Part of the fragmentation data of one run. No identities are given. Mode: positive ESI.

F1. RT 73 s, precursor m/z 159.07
+++ 40-100%	55.9351	106.9923	125.0027	128.9509	135.9454
++ 10-40%	57.0342	72.9377	88.9689	90.9481	97.0080	107.9507	113.9639	114.9718	146.9613	153.9559
+ 0-10%	78.9976	117.9349	125.9612

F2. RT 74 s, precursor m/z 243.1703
+++ 40-100%	114.0915
++ 10-40%	85.0652	113.0599	131.1178
+ 0-10%	84.9602	115.0949	208.1328

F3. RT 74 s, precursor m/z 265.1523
+++ 40-100%	265.1520
++ 10-40%	142.9501
+ 0-10%	61.0113	79.0216	81.0341	92.0380	121.0286	149.9272	185.0323	186.9400	205.9270	209.1134

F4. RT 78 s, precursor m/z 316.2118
+++ 40-100%	216.1228
++ 10-40%	159.0650	176.0916	316.2115
+ 0-10%	57.0705	84.0811	85.0652	102.0914	115.0395	123.1170	144.0655	217.1266

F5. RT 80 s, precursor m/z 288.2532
+++ 40-100%	102.0916
++ 10-40%	62.0607	202.1799	288.2527
+ 0-10%	69.0703	85.0650	128.1068	184.1696

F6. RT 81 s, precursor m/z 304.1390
+++ 40-100%	85.0289	97.0287	142.0863	184.0968
++ 10-40%	69.0340	69.0703	71.0860	109.0286	114.0914	127.0386	208.0965	208.8824	250.1078
+ 0-10%	60.0449	64.0147	103.0395	226.8931	259.2278

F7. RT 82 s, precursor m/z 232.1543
+++ 40-100%	114.0915
++ 10-40%	132.1019	214.1435
+ 0-10%	55.0549	69.0704	83.0496	96.0811	101.0601	115.0949

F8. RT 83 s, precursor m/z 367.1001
+++ 40-100%	367.0999
+ 0-10%	80.9011	85.9464	211.7855

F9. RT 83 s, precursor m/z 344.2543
+++ 40-100%	114.0915
++ 10-40%	131.1180	227.1752	228.1595	244.2019	326.2435
+ 0-10%	89.0601	96.0809	327.2259

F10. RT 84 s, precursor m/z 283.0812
+++ 40-100%	121.0285
++ 10-40%	81.0338	139.0387
+ 0-10%	69.0339	89.0600	95.0500	122.0317	224.9270

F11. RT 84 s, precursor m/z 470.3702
+++ 40-100%	114.0915	209.1647	227.1752	244.2019	340.2589	357.2856	470.3701
++ 10-40%	96.0811	131.1181	226.1911	228.1594	322.2484	339.2755	452.3597	453.3434
+ 0-10%	113.1075	358.2906	435.3336

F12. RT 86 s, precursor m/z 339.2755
+++ 40-100%	339.2752
++ 10-40%	96.0812	114.0915	227.1752
+ 0-10%	69.0705	113.1077	209.1647	226.1911	322.2483

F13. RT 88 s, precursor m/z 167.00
+++ 40-100%	134.9198	157.0109
++ 10-40%	61.0113	79.0217	139.0004	141.0158	142.9668	152.9301
+ 0-10%	71.9299	72.9376	88.9529	90.9483	107.0857	116.9092	120.0809	123.0054	143.9672	149.0233

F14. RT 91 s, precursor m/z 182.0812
+++ 40-100%	108.0810	136.0756	164.0705	182.0810
++ 10-40%	79.0546	81.0705	84.9602	102.9485	113.9638	125.0597	126.0550	126.0914	132.9586	154.0863	154.9465	155.9747	159.0068	177.9565

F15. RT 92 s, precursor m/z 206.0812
+++ 40-100%	178.0860	206.0808
++ 10-40%	95.0496	150.0914
+ 0-10%	67.0548	108.0811	110.0603	179.0896	182.9144

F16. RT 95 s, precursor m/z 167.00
+++ 40-100%	134.9197	157.0108
++ 10-40%	61.0113	79.0217	139.0002	141.0159	142.9669	152.9303
+ 0-10%	88.9529	90.9479	102.9482	107.0856	109.0649	115.9643	116.9095	120.0808	143.9672	149.0233

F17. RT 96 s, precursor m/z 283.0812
+++ 40-100%	121.0285
++ 10-40%	81.0340	139.0390
+ 0-10%	69.0342	85.0289	95.0495	109.0285	122.0318

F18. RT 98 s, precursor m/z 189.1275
+++ 40-100%	171.1167	189.1273
++ 10-40%	79.0216	119.0857	144.9469	145.1011	147.1165	156.0933	159.1168
+ 0-10%	69.0340	105.0702	131.0854	133.1011	143.0856	147.0806	172.1194	174.1040

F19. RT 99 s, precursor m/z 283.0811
+++ 40-100%	121.0285
++ 10-40%	81.0339	139.0389
+ 0-10%	69.0341	85.0289	95.0495	109.0287	122.0316

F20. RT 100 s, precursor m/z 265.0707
+++ 40-100%	81.0340	121.0286
++ 10-40%	69.0340	109.0286	142.9505
+ 0-10%	79.0218	127.0388	139.0391	265.0714

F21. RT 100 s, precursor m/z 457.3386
+++ 40-100%	114.0916	227.1752
++ 10-40%	131.1179	209.1650	228.1593	244.2013	340.2596	439.3276
+ 0-10%	96.0810	327.2278	357.2845	440.3136

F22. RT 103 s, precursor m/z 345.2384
+++ 40-100%	114.0915	228.1591
++ 10-40%	132.1020	245.1860	327.2275
+ 0-10%	69.0704	96.0810	115.0756	214.1435	227.1751

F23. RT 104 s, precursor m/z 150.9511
+++ 40-100%	61.0113	120.9406
++ 10-40%	72.9376	90.9481	102.9303	105.9631	107.9600	135.9275	138.9510	150.9509
+ 0-10%	67.9354	68.9433	105.9173	109.0149	117.9174	126.9721	128.0192	140.9513

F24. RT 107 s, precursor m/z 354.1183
+++ 40-100%	150.0549	192.0654
++ 10-40%	103.0393	122.0601	123.0441
+ 0-10%	69.0340	85.0288	109.0284	124.0396	127.0390	151.0583	193.0685	234.0759

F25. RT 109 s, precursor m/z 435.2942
+++ 40-100%	435.2942
+ 0-10%	101.9422	121.0286	130.8778	149.0239	286.0577

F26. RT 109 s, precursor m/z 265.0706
+++ 40-100%	81.0340	121.0285
++ 10-40%	69.0341	109.0286
+ 0-10%	53.0393	99.0445	122.0319	127.0391	139.0387	142.9501	265.0706

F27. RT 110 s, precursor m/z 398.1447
+++ 40-100%	150.0548	192.0654
++ 10-40%	85.0288	87.0444	103.0393	123.0441
+ 0-10%	59.0498	122.0602	124.0394	193.0686	234.0756	294.0965

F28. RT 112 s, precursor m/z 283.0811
+++ 40-100%	121.0286
++ 10-40%	81.0340	122.0319
+ 0-10%	69.0341	85.0289	95.0496	109.0287	114.0916	139.0390

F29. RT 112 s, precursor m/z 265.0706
+++ 40-100%	81.0340	121.0286
++ 10-40%	69.0341	109.0287
+ 0-10%	53.0393	95.0496	97.0288	99.0443	122.0319	127.0391	139.0391	265.0705

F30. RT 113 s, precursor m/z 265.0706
+++ 40-100%	81.0340	121.0286
++ 10-40%	69.0341	109.0287	122.0319
+ 0-10%	53.0393	82.0373	95.0495	99.0444	110.0321	127.0392	139.0390	265.0705

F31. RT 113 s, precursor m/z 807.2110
+++ 40-100%	121.0286	415.0998
++ 10-40%	241.0292	416.1031
+ 0-10%	169.0077	187.0177	253.0289	267.0444	277.0284	307.0394	337.0510

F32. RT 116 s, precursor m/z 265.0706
+++ 40-100%	81.0340	121.0286
++ 10-40%	69.0341	109.0287
+ 0-10%	53.0392	95.0494	99.0444	114.0916	122.0320	139.0391	142.9502	265.0707

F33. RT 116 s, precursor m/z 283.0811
+++ 40-100%	121.0286
++ 10-40%	81.0340	122.0319	139.0389
+ 0-10%	64.0757	69.0341	85.0289	95.0494	109.0287	114.0915

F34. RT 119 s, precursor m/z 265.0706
+++ 40-100%	81.0340	121.0285
++ 10-40%	109.0286
+ 0-10%	53.0393	69.0340	95.0494	97.0286	99.0442	122.0320	139.0389	142.9502	265.0702

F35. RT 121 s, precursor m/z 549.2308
+++ 40-100%	549.2307
++ 10-40%	63.9467	323.0734
+ 0-10%	63.9505	89.0601	321.0599

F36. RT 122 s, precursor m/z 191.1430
+++ 40-100%	81.0340	81.0704	131.0857	173.1323	191.1430
++ 10-40%	53.0393	61.0112	63.9404	79.0547	93.0704	105.0702	107.0859	119.0856	121.1014	133.1013	135.0805	147.1173	150.9513

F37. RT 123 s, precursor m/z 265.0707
+++ 40-100%	81.0340	121.0286
++ 10-40%	69.0342	109.0286	142.9504
+ 0-10%	95.0496	97.0289	139.0391	186.9403	265.0709

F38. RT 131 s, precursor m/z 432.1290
+++ 40-100%	121.0285	150.0548	192.0653
++ 10-40%	122.0601
+ 0-10%	123.0440	124.0394	139.0390	151.0584	234.0757	240.0651	294.0970

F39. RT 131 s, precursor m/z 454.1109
+++ 40-100%	454.1097
++ 10-40%	114.0914	172.0367	305.0624
+ 0-10%	55.9105	97.0706	121.0283	149.9154	169.0688	209.1641	228.1594	273.9852	308.2663	354.1629

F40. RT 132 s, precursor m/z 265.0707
+++ 40-100%	81.0340	121.0286
++ 10-40%	69.0341	109.0287	265.0706
+ 0-10%	53.0393	99.0444	122.0319	127.0392	139.0390

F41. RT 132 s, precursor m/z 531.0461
+++ 40-100%	121.0286	233.9611
++ 10-40%	63.9569	234.9700	237.9930	244.9772	246.9687	246.9930	259.9766	304.9973	322.9877
+ 0-10%	85.0290	197.9611	219.9827	260.9818	278.9976	339.9908	340.9980

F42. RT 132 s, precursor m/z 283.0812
+++ 40-100%	121.0287
++ 10-40%	81.0341	122.0319
+ 0-10%	69.0341	85.0289	95.0496	109.0288	139.0390

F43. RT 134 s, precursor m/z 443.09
+++ 40-100%	121.0286	305.0637
++ 10-40%	162.0546
+ 0-10%	81.0340	109.0286	114.0911	139.0391	150.0553	183.0941	191.9522	218.8579	239.0403	256.9966	265.0554

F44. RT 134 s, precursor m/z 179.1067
+++ 40-100%	133.1013	179.1067
++ 10-40%	93.0704	107.0859	134.9562	150.9511	161.0961
+ 0-10%	61.0113	91.0546	105.0703	119.0494	119.0858	121.0651	135.1169	151.1118	152.9668	157.0109	174.9849

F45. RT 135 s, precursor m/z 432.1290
+++ 40-100%	121.0287	150.0551	192.0657
++ 10-40%	63.9557	122.0604
+ 0-10%	123.0442	124.0398	139.0390	151.0583	234.0762	271.0603	294.0975

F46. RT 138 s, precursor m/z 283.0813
+++ 40-100%	121.0286
++ 10-40%	81.0340	139.0389
+ 0-10%	69.0341	85.0289	95.0495	109.0288	114.0917	122.0323

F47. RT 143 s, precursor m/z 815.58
+++ 40-100%	815.5801
+ 0-10%	158.0406	267.9888	443.7032	488.5374	781.2368

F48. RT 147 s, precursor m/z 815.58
+++ 40-100%	815.5799
+ 0-10%	139.0178	316.2545	451.9135

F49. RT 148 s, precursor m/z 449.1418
+++ 40-100%	389.1201
++ 10-40%	114.0916	121.0286	390.1225	449.1416

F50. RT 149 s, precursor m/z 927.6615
+++ 40-100%	927.6613
+ 0-10%	64.4722

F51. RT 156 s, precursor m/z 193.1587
+++ 40-100%	83.0496	109.1014	119.0857	133.1012	175.1481
++ 10-40%	55.0549	67.0549	69.0705	81.0704	93.0703	95.0858	105.0702	107.0858	135.0445	135.1168	137.0960	147.1168	193.1585

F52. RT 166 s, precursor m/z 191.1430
+++ 40-100%	191.1427
++ 10-40%	61.0112	69.0339	83.0495	105.9631	107.0856	121.1009	131.0853	133.1009	135.0800	145.1012	150.9504	173.1325
+ 0-10%	62.0189	93.0701	105.0700	146.9457	149.0959

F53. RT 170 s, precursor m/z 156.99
+++ 40-100%	106.9921	115.9641	125.0025
++ 10-40%	74.9380	78.9975	97.0078
+ 0-10%	53.9397	61.0113	92.9484	110.0714	116.0053	126.9552	133.9500	133.9745

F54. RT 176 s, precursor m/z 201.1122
+++ 40-100%	55.0549	101.0600	111.0442	129.0546
++ 10-40%	83.0495	145.1009	147.0658	155.9744	201.1114
+ 0-10%	114.0553	159.1165	177.9563

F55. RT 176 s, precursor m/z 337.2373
+++ 40-100%	153.0907
++ 10-40%	93.0702	107.0855	109.1013	111.0805	114.0915	121.1010	125.0959	133.1012	145.1008	225.8865
+ 0-10%	69.0701	81.0702	83.0857	135.0805	147.1166	159.1168	255.1589

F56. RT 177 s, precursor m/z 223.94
+++ 40-100%	62.0191
++ 10-40%	55.9351	71.9297	93.0700	118.9247	121.0644	155.9744	165.0063	165.0547	177.9566
+ 0-10%	61.0111	72.9375	90.9478	137.0115	150.9509	156.9825	159.9457	208.0725

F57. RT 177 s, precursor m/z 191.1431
+++ 40-100%	107.0857	109.1014	121.1013	131.0855	135.0804	173.1322	191.1429
++ 10-40%	61.0112	67.0548	71.0497	95.0858	105.0699	123.0804	133.1011	145.1009	147.1166	149.1324	150.9507

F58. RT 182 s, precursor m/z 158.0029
+++ 40-100%	106.9922	125.0025
++ 10-40%	55.9351	78.9975	97.0079	128.9507	135.9453
+ 0-10%	72.9377	74.9380	88.9688	90.9480	107.9505	114.9717	115.9642	117.9595	146.9611	153.9557

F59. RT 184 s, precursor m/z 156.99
+++ 40-100%	106.9922	115.9642	125.0025
++ 10-40%	74.9380	78.9975	97.0079	133.9744
+ 0-10%	53.9397	61.0112	72.9376	92.9484	113.9638	116.0053	126.9553	133.9499

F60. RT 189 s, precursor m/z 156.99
+++ 40-100%	106.9921	115.9641	125.0024
++ 10-40%	74.9380	78.9974	97.0078
+ 0-10%	53.9398	61.0112	72.9376	92.9484	110.0714	116.0053	126.9553	133.9499	133.9745

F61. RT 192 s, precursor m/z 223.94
+++ 40-100%	62.0191
++ 10-40%	55.9351	71.9298	90.9480	93.0703	137.0118	155.9746	165.0064	165.0546	177.9562
+ 0-10%	61.0112	95.0859	118.9248	121.0645	134.9561	146.9962	150.9510	156.9825

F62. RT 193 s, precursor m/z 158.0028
+++ 40-100%	106.9922	125.0025
++ 10-40%	55.9351	78.9975	97.0079	115.9642	128.9507	135.9453
+ 0-10%	72.9376	74.9380	88.9688	90.9480	107.9506	114.9717	117.9595	146.9611	153.9557

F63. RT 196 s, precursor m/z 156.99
+++ 40-100%	106.9922	115.9642	125.0025
++ 10-40%	74.9380	78.9975	97.0079	133.9745
+ 0-10%	53.9397	61.0112	72.9376	92.9483	116.0054	126.9553	133.9500

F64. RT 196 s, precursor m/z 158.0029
+++ 40-100%	106.9921	125.0025
++ 10-40%	55.9350	78.9975	97.0079	115.9642	128.9507	135.9452
+ 0-10%	72.9376	74.9380	88.9688	90.9480	107.9506	114.9717	116.0053	117.9595	146.9611	153.9556

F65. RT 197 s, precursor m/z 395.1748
+++ 40-100%	98.0967	311.1166
++ 10-40%	182.1538
+ 0-10%	96.0811	312.1180

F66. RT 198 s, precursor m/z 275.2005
+++ 40-100%	81.0703	95.0857	105.0699	119.0855	133.1010	145.1010	147.1166	275.1999
++ 10-40%	67.0546	83.0861	91.0547	93.0701	107.0856	109.1012	121.1015	131.0858	135.1164	159.1170

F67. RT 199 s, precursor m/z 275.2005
+++ 40-100%	81.0703	91.0545	105.0701	119.0856	133.1011	147.1166	275.2002
++ 10-40%	55.0549	67.0548	69.0703	79.0547	93.0702	95.0857	107.0858	121.1012	131.0854	145.1010	159.1164

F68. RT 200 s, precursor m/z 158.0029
+++ 40-100%	106.9922	125.0026
++ 10-40%	55.9351	78.9975	97.0079	115.9642	128.9507	135.9453
+ 0-10%	72.9376	74.9381	88.9689	90.9481	107.9507	114.9716	117.9595	146.9612	153.9557

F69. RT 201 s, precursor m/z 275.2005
+++ 40-100%	81.0704	91.0546	105.0702	119.0858	133.1011	147.1167	275.2001
++ 10-40%	55.0550	67.0549	69.0703	93.0702	95.0860	107.0858	121.1013	131.0853	135.1166	145.1011	161.1324

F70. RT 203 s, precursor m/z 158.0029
+++ 40-100%	106.9921	125.0025
++ 10-40%	55.9351	78.9975	97.0079	115.9642	128.9507	135.9452
+ 0-10%	72.9377	74.9380	88.9689	90.9480	107.9505	114.9715	117.9595	146.9611	153.9556

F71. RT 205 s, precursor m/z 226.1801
+++ 40-100%	81.0703	83.0860	95.0858	97.1014	121.1012	163.1479	180.1745
++ 10-40%	55.0549	57.0706	67.0547	69.0704	93.0702	97.0652	100.0760	107.0857	111.0809	181.1582	226.1797

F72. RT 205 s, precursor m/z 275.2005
+++ 40-100%	105.0699	119.0853	133.1011	147.1166	275.1996
++ 10-40%	69.0701	79.0217	79.0546	81.0702	91.0543	93.0700	95.0856	109.1013	121.1012	131.0857	159.1168	183.9239	224.9270

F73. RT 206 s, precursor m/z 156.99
+++ 40-100%	106.9922	115.9642	125.0025
++ 10-40%	74.9380	78.9975	97.0079	133.9746
+ 0-10%	53.9398	61.0113	72.9377	92.9484	113.9637	116.0053	126.9556	133.9501

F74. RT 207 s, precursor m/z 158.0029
+++ 40-100%	106.9921	125.0025
++ 10-40%	55.9351	78.9975	97.0079	115.9642	128.9507	135.9452
+ 0-10%	72.9376	74.9380	88.9688	90.9480	107.9506	114.9716	117.9595	146.9611	153.9557

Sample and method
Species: Euphorbiaceae
Instrument: Q-Exactive Plus
Preparation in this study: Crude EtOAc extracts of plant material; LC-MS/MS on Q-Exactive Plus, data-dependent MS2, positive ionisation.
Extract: ethyl acetate
Setting: New Caledonia
Material: plant crude extract
Method: Q-Exactive Plus, ddMS2, positive mode
Project: New Caledonian Euphorbiaceae part2
